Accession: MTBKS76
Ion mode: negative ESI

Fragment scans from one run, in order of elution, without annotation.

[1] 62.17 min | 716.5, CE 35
253.2 3 / 255.3 37 / 281.2 100 / 282.2 14 / 452.2 15 / 671.1 5

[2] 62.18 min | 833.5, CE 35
241.0 15 / 255.2 50 / 279.2 11 / 296.9 16 / 391.3 66 / 392.3 13 / 409.3 4 / 415.3 6 / 553.2 100 / 554.2 22 / 571.3 11 / 572.3 6 / 575.2 4 / 577.2 18 / 578.1 5 / 599.3 25 / 600.3 10 / 773.2 5

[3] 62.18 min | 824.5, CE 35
762.3 6 / 764.3 100 / 765.3 23

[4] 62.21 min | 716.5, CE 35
253.2 3 / 255.3 27 / 256.2 4 / 281.2 100 / 282.3 11 / 452.2 14 / 671.0 4

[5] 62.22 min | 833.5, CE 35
241.0 11 / 255.2 45 / 279.1 18 / 296.9 11 / 391.2 62 / 392.2 12 / 415.3 6 / 553.1 100 / 554.2 25 / 571.2 22 / 572.2 5 / 575.0 6 / 577.2 21 / 578.2 7 / 599.3 24 / 600.2 7 / 772.3 8 / 785.8 6

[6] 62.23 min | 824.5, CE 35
762.4 5 / 764.3 100 / 765.4 23

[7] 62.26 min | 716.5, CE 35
255.2 28 / 256.2 5 / 279.2 3 / 281.2 100 / 282.2 12 / 452.2 14

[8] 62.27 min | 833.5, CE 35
241.0 18 / 255.2 49 / 256.3 6 / 279.1 12 / 297.0 17 / 391.2 60 / 392.2 11 / 415.1 10 / 553.2 100 / 554.3 19 / 571.3 20 / 577.2 17 / 578.3 4 / 589.9 6 / 599.4 25 / 600.3 11 / 772.2 6 / 773.3 8

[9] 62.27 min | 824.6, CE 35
762.3 5 / 764.3 100 / 765.3 25

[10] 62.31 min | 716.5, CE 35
253.2 3 / 255.2 26 / 279.2 4 / 281.2 100 / 282.3 12 / 452.2 18 / 453.3 4 / 670.8 5

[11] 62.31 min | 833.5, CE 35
241.0 17 / 255.1 44 / 256.2 7 / 279.3 12 / 296.9 24 / 391.1 55 / 392.0 14 / 415.1 5 / 553.2 100 / 554.2 32 / 571.3 17 / 572.3 6 / 575.2 8 / 576.5 5 / 577.3 16 / 599.2 26 / 772.4 5 / 773.4 4

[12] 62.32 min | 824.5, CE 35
762.3 5 / 764.3 100 / 765.4 19

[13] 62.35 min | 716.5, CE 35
255.2 27 / 256.3 5 / 279.2 4 / 281.3 100 / 282.2 12 / 452.2 14 / 453.3 5 / 670.9 5

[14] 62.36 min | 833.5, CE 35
241.0 11 / 255.2 34 / 256.3 5 / 279.2 14 / 297.1 15 / 391.0 57 / 392.0 9 / 415.1 7 / 553.2 100 / 554.2 20 / 571.2 19 / 572.2 6 / 575.3 5 / 577.2 16 / 578.3 4 / 599.3 17 / 600.4 6 / 772.3 7

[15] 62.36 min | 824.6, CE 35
762.3 6 / 764.2 100 / 765.3 24

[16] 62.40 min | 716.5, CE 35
253.3 3 / 255.2 31 / 256.2 5 / 281.1 100 / 282.2 11 / 452.1 14 / 670.5 3

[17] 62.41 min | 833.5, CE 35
241.0 19 / 255.3 40 / 256.3 6 / 279.3 17 / 297.1 17 / 391.0 61 / 392.1 9 / 415.2 10 / 553.2 100 / 554.3 20 / 571.2 25 / 572.3 7 / 575.3 8 / 577.1 18 / 578.2 6 / 599.2 23 / 600.2 6 / 772.4 6

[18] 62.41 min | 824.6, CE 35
762.3 4 / 764.3 100 / 765.4 24

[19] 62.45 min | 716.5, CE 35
255.2 30 / 256.3 5 / 281.2 100 / 282.2 9 / 452.2 13

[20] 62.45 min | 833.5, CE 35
241.0 24 / 255.3 36 / 256.1 6 / 279.2 18 / 296.9 15 / 391.2 75 / 392.2 13 / 553.3 100 / 554.4 20 / 571.3 26 / 572.2 5 / 575.1 11 / 577.3 17 / 578.3 4 / 599.2 22 / 600.2 6 / 772.4 7 / 787.3 4

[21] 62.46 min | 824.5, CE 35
762.3 4 / 764.3 100 / 765.2 24

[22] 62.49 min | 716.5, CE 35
255.2 28 / 279.3 3 / 281.2 100 / 282.3 9 / 452.2 13

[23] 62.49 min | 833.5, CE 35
240.9 16 / 255.3 34 / 256.2 5 / 277.3 4 / 279.2 12 / 297.1 15 / 391.1 65 / 392.2 9 / 415.2 10 / 553.1 100 / 554.2 19 / 571.3 20 / 575.3 4 / 577.2 19 / 599.3 16 / 600.5 6 / 772.2 5 / 773.3 4

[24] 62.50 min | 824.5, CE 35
762.3 5 / 764.2 100 / 765.3 23

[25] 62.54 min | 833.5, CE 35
241.0 16 / 255.2 39 / 277.1 5 / 279.2 15 / 297.0 14 / 391.2 52 / 392.1 10 / 415.1 7 / 553.2 100 / 554.3 20 / 571.3 19 / 572.3 7 / 575.0 4 / 576.4 4 / 577.3 13 / 599.3 20 / 600.3 6 / 772.3 6

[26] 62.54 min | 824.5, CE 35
762.4 6 / 764.3 100 / 765.3 28

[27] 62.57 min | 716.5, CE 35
255.2 28 / 256.1 5 / 281.2 100 / 282.2 11 / 452.2 13 / 671.1 3

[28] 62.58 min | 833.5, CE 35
241.0 13 / 255.2 31 / 256.2 7 / 279.2 14 / 297.1 15 / 391.2 53 / 392.2 9 / 415.2 9 / 553.2 100 / 554.3 22 / 571.3 25 / 575.2 7 / 577.3 19 / 578.3 5 / 599.5 16 / 600.5 5 / 772.3 7 / 786.5 6

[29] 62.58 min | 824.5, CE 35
762.3 3 / 764.2 100 / 765.3 30

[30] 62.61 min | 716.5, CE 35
255.3 33 / 256.3 4 / 281.2 100 / 282.2 7 / 452.3 17 / 670.9 5
